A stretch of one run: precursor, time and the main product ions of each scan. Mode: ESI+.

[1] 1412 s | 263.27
132.101  1.000, 146.143  0.028, 205.072  0.011
217.151  0.011, 245.135  0.104

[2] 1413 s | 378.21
97.065  0.984, 99.044  1.000, 101.060  0.614
111.046  0.428, 123.080  0.633, 259.186  0.434
275.190  0.487, 318.212  0.450, 335.788  0.440
360.257  0.888

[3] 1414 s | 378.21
99.025  0.122, 113.057  0.140, 115.092  0.109
157.127  0.105, 317.962  0.239, 319.077  0.139
320.072  0.125, 343.214  0.165, 360.206  1.000
361.160  0.705

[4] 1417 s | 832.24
149.045  0.182, 221.085  0.330, 225.043  0.095
239.095  0.111, 281.051  0.294, 299.062  0.258
341.018  0.149, 355.071  1.000, 359.029  0.132
415.037  0.220

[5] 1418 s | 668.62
283.264  1.000, 284.267  0.150, 311.295  0.993
312.299  0.172, 668.621  0.798

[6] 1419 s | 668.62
283.331  0.863, 284.089  0.018, 311.343  1.000
312.007  0.025, 358.358  0.020, 386.436  0.024
650.660  0.016

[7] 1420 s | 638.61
283.264  0.714, 284.267  0.022, 311.295  0.727
312.298  0.025, 638.609  1.000

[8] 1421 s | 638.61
283.286  0.881, 311.281  1.000, 311.885  0.026
328.390  0.040, 356.366  0.040, 620.702  0.032

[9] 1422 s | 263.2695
104.992  0.066, 132.138  1.000, 137.097  0.010
146.154  0.021, 217.122  0.011, 245.117  0.015
245.154  0.019, 245.227  0.016

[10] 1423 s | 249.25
118.086  0.271, 132.144  1.000, 161.114  0.013
189.136  0.028, 191.203  0.026, 203.233  0.036
207.090  0.036, 213.203  0.014, 221.227  0.024
231.165  0.171

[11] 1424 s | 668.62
283.264  1.000, 284.267  0.012, 311.295  0.995
312.298  0.013, 668.620  0.974

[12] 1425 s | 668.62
283.286  0.854, 283.993  0.025, 311.329  1.000
312.046  0.021, 358.376  0.020, 386.359  0.021
650.637  0.025

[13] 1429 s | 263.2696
104.992  0.065, 109.101  0.010, 132.139  1.000
137.096  0.014, 146.154  0.022, 245.119  0.013
245.154  0.017, 245.227  0.018

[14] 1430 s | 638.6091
283.264  0.993, 311.295  1.000, 638.609  0.479

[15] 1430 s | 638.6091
283.247  0.862, 311.287  1.000, 328.275  0.038
356.330  0.045, 620.578  0.066, 621.435  0.016

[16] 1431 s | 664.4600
280.264  0.139, 309.279  0.259, 311.295  0.234
495.267  0.296, 496.270  0.739, 551.330  0.234
552.333  1.000, 608.396  0.523, 647.547  0.065
664.463  0.113

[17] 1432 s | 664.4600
309.291  0.032, 311.300  0.026, 426.405  0.017
551.385  0.035, 552.374  0.120, 607.636  0.187
608.458  1.000, 629.582  0.037, 646.634  0.144
647.548  0.045

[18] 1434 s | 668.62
283.264  0.992, 311.295  1.000, 312.298  0.024
650.647  0.025, 668.620  0.765

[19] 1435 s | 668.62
283.243  0.797, 283.845  0.027, 311.289  1.000
312.202  0.031, 358.338  0.024, 386.441  0.025
632.534  0.011, 650.607  0.133, 651.449  0.014
668.629  0.821

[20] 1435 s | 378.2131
97.065  0.801, 99.044  1.000, 113.059  0.620
121.102  0.431, 123.081  0.567, 135.117  0.429
167.193  0.453, 332.131  0.487, 360.114  0.549
360.242  0.488

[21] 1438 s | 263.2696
104.992  0.060, 132.139  1.000, 146.154  0.021
245.153  0.014, 245.227  0.013

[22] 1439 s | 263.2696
132.126  1.000, 146.163  0.027, 203.150  0.015
221.151  0.013, 245.163  0.101

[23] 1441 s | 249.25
118.152  0.297, 132.140  1.000, 175.149  0.013
189.158  0.030, 203.218  0.037, 205.085  0.015
213.237  0.019, 221.239  0.024, 231.170  0.168
232.168  0.019

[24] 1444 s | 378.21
95.086  0.413, 99.044  0.868, 115.075  0.442
123.081  0.855, 195.887  0.455, 258.001  0.452
288.080  0.397, 318.016  0.612, 318.201  0.674
360.227  1.000

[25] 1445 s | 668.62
283.264  0.954, 284.267  0.032, 311.295  1.000
312.298  0.057, 650.647  0.019, 668.620  0.735

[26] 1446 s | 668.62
283.257  0.798, 283.882  0.036, 311.306  1.000
312.319  0.039, 313.385  0.011, 358.383  0.022
386.359  0.027, 650.724  0.111, 651.671  0.016

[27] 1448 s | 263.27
104.992  0.078, 132.139  1.000, 146.154  0.017
245.117  0.011, 245.153  0.017, 245.227  0.016

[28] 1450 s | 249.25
118.131  0.294, 132.127  1.000, 187.135  0.014
189.188  0.027, 191.207  0.019, 203.235  0.028
207.222  0.025, 221.246  0.014, 231.152  0.166
232.171  0.014

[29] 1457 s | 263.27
104.992  0.059, 132.138  1.000, 146.154  0.016
217.157  0.010, 245.118  0.013, 245.154  0.017
245.191  0.012, 245.226  0.015

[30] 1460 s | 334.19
115.043  0.150, 149.104  0.169, 169.070  0.190
215.264  0.573, 257.124  0.144, 274.187  0.193
276.193  0.160, 299.209  0.156, 316.188  0.914
317.254  1.000

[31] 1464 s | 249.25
118.099  0.285, 132.095  1.000, 161.061  0.016
189.102  0.022, 191.168  0.028, 203.141  0.026
207.108  0.020, 213.179  0.018, 231.128  0.160
232.123  0.013

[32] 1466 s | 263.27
104.992  0.066, 132.139  1.000, 146.154  0.020
245.154  0.018, 245.226  0.018

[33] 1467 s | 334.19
101.126  0.231, 115.093  0.171, 169.068  0.189
203.104  0.145, 215.052  0.633, 274.037  0.295
292.281  0.160, 299.183  0.135, 316.198  1.000
317.120  0.915

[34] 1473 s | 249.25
118.096  0.279, 132.122  1.000, 161.139  0.020
189.164  0.030, 191.200  0.021, 193.181  0.014
203.248  0.034, 207.169  0.021, 221.235  0.019
231.125  0.176

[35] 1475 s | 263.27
104.992  0.056, 109.101  0.011, 132.139  1.000
146.154  0.020, 245.154  0.016, 245.226  0.016

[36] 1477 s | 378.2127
99.044  0.427, 107.087  0.390, 113.060  0.582
123.081  0.716, 177.033  0.425, 231.938  0.398
318.211  0.576, 345.057  0.367, 360.112  0.481
360.283  1.000

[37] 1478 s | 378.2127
97.097  0.116, 99.071  0.133, 115.042  0.151
157.155  0.176, 195.168  0.124, 318.091  0.253
319.163  0.238, 359.414  0.199, 360.274  1.000
361.267  0.678

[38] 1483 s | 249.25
118.125  0.282, 132.115  1.000, 147.154  0.014
189.201  0.028, 191.212  0.022, 203.132  0.034
205.155  0.017, 207.154  0.030, 221.175  0.019
231.140  0.175

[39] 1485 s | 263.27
104.992  0.060, 132.139  1.000, 146.154  0.022
245.117  0.012, 245.154  0.014, 245.227  0.017

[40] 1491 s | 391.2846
71.074  0.147, 113.080  0.334, 114.081  0.149
149.001  1.000, 149.992  0.456, 167.003  0.221
279.123  0.432, 280.130  0.814, 374.245  0.375
375.199  0.330

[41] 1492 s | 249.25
118.139  0.266, 132.108  1.000, 189.074  0.030
191.040  0.018, 203.252  0.025, 205.136  0.015
207.159  0.029, 221.254  0.015, 231.181  0.152
232.182  0.015

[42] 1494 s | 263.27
104.992  0.052, 132.139  1.000, 146.154  0.021
245.154  0.017, 245.192  0.010, 245.227  0.012

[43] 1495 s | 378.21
94.056  0.407, 99.044  0.726, 101.060  0.659
153.154  0.454, 281.687  0.430, 318.178  0.443
318.198  0.440, 337.134  0.575, 360.172  0.477
360.253  1.000

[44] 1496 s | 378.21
99.127  0.160, 123.038  0.124, 157.119  0.244
318.025  0.409, 319.184  0.189, 334.142  0.133
343.203  0.250, 359.424  0.176, 360.247  1.000
361.142  0.684

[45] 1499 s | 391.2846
71.074  0.189, 113.098  0.415, 114.132  0.157
149.009  1.000, 150.018  0.562, 167.091  0.212
279.246  0.634, 280.168  0.921, 374.284  0.457
375.189  0.331

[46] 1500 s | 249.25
118.125  0.296, 132.124  1.000, 189.206  0.029
203.241  0.034, 207.138  0.020, 213.228  0.014
221.216  0.019, 231.232  0.144

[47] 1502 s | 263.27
104.992  0.057, 132.139  1.000, 146.154  0.020
245.155  0.018, 245.227  0.012

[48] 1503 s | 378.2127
97.065  1.000, 99.044  0.679, 109.101  0.855
111.080  0.632, 123.080  0.823, 247.185  0.596
318.211  0.743, 360.113  0.756, 360.295  0.919
365.154  0.577

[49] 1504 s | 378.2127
97.135  0.123, 157.093  0.160, 248.217  0.101
318.107  0.253, 319.196  0.169, 320.335  0.086
342.102  0.154, 343.138  0.190, 360.177  1.000
361.135  0.672

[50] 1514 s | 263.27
104.992  0.050, 132.139  1.000, 146.154  0.020
245.119  0.011, 245.154  0.014, 245.191  0.011
245.227  0.015

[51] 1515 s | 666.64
283.264  0.021, 309.281  0.011, 311.295  1.000
312.299  0.087, 666.641  0.635

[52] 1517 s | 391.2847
71.073  0.159, 113.052  0.333, 148.987  1.000
149.981  0.431, 167.016  0.143, 262.111  0.160
279.086  0.416, 280.124  0.929, 374.253  0.346
375.154  0.282

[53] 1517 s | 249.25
118.104  0.265, 132.144  1.000, 189.098  0.028
191.158  0.019, 203.170  0.029, 204.886  0.013
207.201  0.022, 221.243  0.022, 231.157  0.148
232.083  0.014

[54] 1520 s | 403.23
273.191  0.036, 283.309  1.000, 284.297  0.333
329.182  0.461, 343.141  0.071, 345.163  0.044
361.299  0.062, 384.313  0.083, 385.292  0.308
386.235  0.103

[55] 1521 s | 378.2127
97.065  0.714, 99.044  1.000, 115.078  0.595
121.922  0.509, 137.045  0.535, 318.213  0.551
360.111  0.519, 360.219  0.938, 360.251  0.793
360.294  0.774

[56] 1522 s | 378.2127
99.018  0.143, 115.023  0.119, 195.055  0.131
315.158  0.141, 318.189  0.326, 319.173  0.172
343.209  0.174, 359.370  0.201, 360.247  1.000
361.202  0.581

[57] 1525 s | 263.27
104.992  0.046, 132.139  1.000, 146.154  0.015
245.116  0.012, 245.154  0.014

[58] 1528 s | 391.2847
113.082  0.388, 114.140  0.161, 149.001  1.000
149.972  0.507, 167.004  0.253, 262.097  0.211
279.158  0.444, 280.144  0.879, 374.311  0.353
375.275  0.415

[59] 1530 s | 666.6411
283.260  0.033, 309.272  0.023, 311.281  1.000
339.285  0.011, 356.338  0.048, 610.448  0.027
648.686  0.083, 649.480  0.022

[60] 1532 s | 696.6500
311.321  1.000, 386.333  0.023, 660.749  0.022
678.688  0.355, 679.461  0.054

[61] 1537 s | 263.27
104.992  0.043, 132.139  1.000, 146.155  0.019
245.154  0.014, 245.227  0.011

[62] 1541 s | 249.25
118.141  0.248, 132.133  1.000, 189.228  0.019
191.213  0.018, 203.205  0.027, 205.134  0.013
207.126  0.025, 213.196  0.013, 221.209  0.015
231.145  0.142

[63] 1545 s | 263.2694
104.992  0.038, 132.139  1.000, 146.154  0.021
245.227  0.010

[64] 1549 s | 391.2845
71.068  0.155, 113.110  0.357, 149.040  1.000
150.029  0.422, 167.094  0.172, 262.059  0.177
279.159  0.476, 280.143  0.825, 374.265  0.329
375.302  0.240

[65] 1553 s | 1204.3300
280.999  0.475, 340.947  0.298, 355.034  0.711
356.012  0.407, 429.059  1.000, 430.083  0.555
431.141  0.480, 503.115  0.419, 505.096  0.297
1187.167  0.380

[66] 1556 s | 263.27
104.992  0.036, 132.138  1.000, 146.154  0.022
245.116  0.013, 245.155  0.011, 245.227  0.018

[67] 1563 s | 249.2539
118.121  0.314, 132.098  1.000, 189.185  0.023
191.085  0.017, 203.104  0.031, 205.100  0.017
207.111  0.019, 213.219  0.014, 231.124  0.122
232.125  0.012

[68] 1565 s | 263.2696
104.992  0.028, 132.139  1.000, 146.154  0.017
245.154  0.012, 245.226  0.013

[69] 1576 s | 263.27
104.992  0.026, 132.138  1.000, 146.154  0.026
245.154  0.012

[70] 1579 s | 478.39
418.242  0.286, 419.320  0.229, 420.328  0.127
421.306  0.145, 442.285  0.129, 443.225  0.215
459.558  0.301, 460.353  0.862, 461.287  1.000
469.571  0.181

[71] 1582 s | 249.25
118.125  0.282, 132.079  1.000, 189.116  0.026
191.191  0.017, 203.121  0.023, 207.171  0.020
221.262  0.021, 231.115  0.125, 232.127  0.012

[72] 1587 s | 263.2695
104.992  0.021, 109.101  0.013, 132.139  1.000
146.155  0.018, 219.092  0.019, 245.225  0.011

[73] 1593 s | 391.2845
113.108  0.270, 114.120  0.186, 149.011  0.999
150.029  0.558, 167.026  0.166, 262.144  0.270
279.178  0.513, 280.167  1.000, 374.373  0.335
375.210  0.264

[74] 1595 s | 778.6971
493.476  0.120, 507.501  1.000, 519.491  0.099
521.522  0.578, 533.550  0.139, 535.543  0.512
743.745  0.182, 760.986  0.121, 761.776  0.135
778.700  0.129

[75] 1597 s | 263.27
104.993  0.024, 132.139  1.000, 146.154  0.018
263.267  0.011

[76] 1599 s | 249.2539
118.120  0.308, 132.132  1.000, 189.124  0.018
191.187  0.013, 203.245  0.021, 205.085  0.012
207.211  0.020, 213.165  0.011, 221.207  0.017
231.187  0.108

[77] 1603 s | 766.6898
467.485  0.104, 493.556  0.261, 495.526  1.000
507.530  0.147, 509.565  0.219, 521.563  0.536
523.545  0.424, 535.549  0.074, 549.570  0.185
749.794  0.086

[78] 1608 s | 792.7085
493.491  0.060, 495.521  0.031, 507.494  0.050
519.623  0.080, 521.507  1.000, 533.505  0.040
535.502  0.180, 547.557  0.144, 549.540  0.285
775.778  0.058

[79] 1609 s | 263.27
104.992  0.017, 132.139  1.000, 146.154  0.022
245.226  0.013

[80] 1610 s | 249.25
118.112  0.271, 132.089  1.000, 161.159  0.011
187.190  0.011, 189.133  0.021, 193.111  0.011
203.161  0.017, 207.205  0.021, 213.273  0.012
231.148  0.134

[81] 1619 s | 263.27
104.992  0.016, 132.139  1.000, 146.154  0.019
219.091  0.013, 245.228  0.010

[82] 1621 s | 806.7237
507.477  0.114, 509.499  0.052, 521.492  0.161
533.593  0.078, 535.466  1.000, 547.527  0.156
549.479  0.276, 561.504  0.078, 563.507  0.162
789.741  0.076

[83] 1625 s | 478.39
393.222  0.131, 417.385  0.151, 418.243  0.258
419.212  0.362, 420.251  0.145, 421.164  0.246
443.309  0.231, 459.328  0.209, 460.351  0.923
461.254  1.000

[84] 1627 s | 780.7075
495.471  0.121, 507.525  0.272, 509.483  1.000
521.526  0.390, 523.493  0.375, 535.504  0.396
537.502  0.319, 549.500  0.113, 762.908  0.205
763.761  0.067

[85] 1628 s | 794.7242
495.506  0.148, 507.541  0.086, 509.551  0.209
521.588  0.329, 523.508  1.000, 535.566  0.495
537.560  0.320, 549.541  0.288, 551.605  0.143
563.565  0.117

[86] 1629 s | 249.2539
118.143  0.280, 132.150  1.000, 189.176  0.020
203.201  0.024, 207.189  0.015, 213.241  0.013
221.201  0.013, 231.181  0.113

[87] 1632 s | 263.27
104.992  0.014, 132.139  1.000, 146.154  0.027
245.227  0.012

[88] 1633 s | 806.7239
507.459  0.068, 509.494  0.154, 521.474  0.151
533.545  0.101, 535.476  1.000, 547.482  0.142
549.518  0.329, 561.509  0.068, 563.538  0.120
789.726  0.067

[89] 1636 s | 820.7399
521.532  0.283, 523.535  0.113, 535.534  0.238
547.640  0.196, 549.546  1.000, 561.580  0.105
563.570  0.204, 575.564  0.166, 577.558  0.118
803.813  0.104

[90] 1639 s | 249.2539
118.131  0.292, 132.160  1.000, 189.160  0.024
191.146  0.016, 203.154  0.021, 207.190  0.017
231.139  0.101, 232.118  0.013

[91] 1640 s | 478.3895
391.170  0.131, 418.211  0.268, 419.155  0.229
420.128  0.135, 421.224  0.215, 443.250  0.221
459.529  0.232, 460.378  0.847, 461.253  1.000
469.522  0.126

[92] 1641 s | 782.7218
481.516  0.032, 495.534  0.176, 509.520  1.000
510.349  0.028, 523.566  0.911, 537.572  0.845
551.570  0.250, 565.618  0.071, 763.909  0.168
764.899  0.090

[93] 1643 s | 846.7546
547.526  0.282, 549.536  0.143, 561.526  0.094
573.671  0.077, 575.554  1.000, 577.524  0.029
589.568  0.043, 601.612  0.031, 603.586  0.052
829.843  0.129

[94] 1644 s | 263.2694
104.993  0.010, 132.139  1.000, 146.155  0.019
245.227  0.011

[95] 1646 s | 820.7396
521.558  0.103, 523.547  0.122, 535.548  0.081
547.643  0.157, 549.545  1.000, 561.564  0.028
563.576  0.064, 575.580  0.058, 577.591  0.065
803.852  0.051

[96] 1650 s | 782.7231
481.521  0.032, 495.464  0.122, 509.479  1.000
510.355  0.024, 523.478  0.980, 537.508  0.930
551.493  0.162, 565.524  0.057, 763.821  0.137
764.813  0.082

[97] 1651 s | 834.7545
535.535  0.357, 537.557  0.108, 547.568  0.097
549.556  0.331, 561.670  0.158, 563.558  1.000
575.595  0.193, 577.584  0.158, 589.590  0.052
817.831  0.113

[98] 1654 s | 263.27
104.993  0.012, 132.139  1.000, 146.155  0.019

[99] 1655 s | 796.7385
495.448  0.047, 509.491  0.248, 523.486  1.000
524.387  0.043, 537.491  0.977, 538.242  0.026
551.513  0.469, 565.552  0.095, 777.866  0.031
778.818  0.029

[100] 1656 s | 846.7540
547.517  0.247, 549.504  1.000, 561.531  0.089
573.539  0.159, 575.526  0.941, 601.550  0.044
603.573  0.043, 811.754  0.046, 829.069  0.054
829.804  0.166

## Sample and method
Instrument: LTQ Velos ETD
Study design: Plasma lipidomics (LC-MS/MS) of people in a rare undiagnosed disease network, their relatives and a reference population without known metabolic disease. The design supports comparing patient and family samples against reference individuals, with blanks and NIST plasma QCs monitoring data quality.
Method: LC-MS/MS lipidomics positive mode
Run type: blank
Data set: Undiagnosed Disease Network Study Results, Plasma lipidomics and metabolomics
